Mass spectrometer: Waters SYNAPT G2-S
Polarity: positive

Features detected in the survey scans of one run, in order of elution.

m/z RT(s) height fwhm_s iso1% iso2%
515.136 444 4.4e2 9 - -
479.226 445 2.9e3 20 - -
365.137 445 2.1e3 6 - -
269.209 445 1.9e3 6 - -
466.216 445 7.0e2 17 - -
419.118 445 6.7e2 11 - -
215.126 445 5.1e2 31 - -
477.189 445 5.0e2 12 - -
472.778 445 4.4e2 11 - -
449.199 445 4.4e2 20 - -
226.951 445 3.8e2 8 - -
452.201 446 1.5e3 36 - -
225.912 446 1.4e3 118 - -
612.377 446 1.0e3 6 - -
428.373 446 9.3e2 5 - -
261.131 446 8.9e2 78 - -
132.004 446 8.6e2 22 - -
305.158 446 7.6e2 58 - -
350.893 446 7.1e2 29 - -
451.155 446 6.0e2 12 - -
662.365 446 4.5e2 6 - -
218.911 446 3.8e2 7 - -
401.287 447 1.7e3 4 - -
160.988 447 7.7e2 26 - -
479.188 447 7.3e2 19 - -
535.338 447 6.3e2 8 - -
99.513 447 5.3e2 32 - -
550.148 447 4.1e2 12 - -
424.180 448 2.2e3 44 - -
358.151 448 9.5e2 33 - -
484.206 449 1.2e3 6 - -
438.164 449 1.0e3 44 - -
702.389 450 2.8e3 6 74 -
576.411 450 2.7e3 7 - -
644.335 450 2.1e3 4 - -
581.367 450 1.9e3 7 - -
623.383 450 1.7e3 4 - -
626.362 450 8.8e2 6 - -
600.867 451 3.1e3 4 72 -
1112.673 451 3.1e3 5 60 -
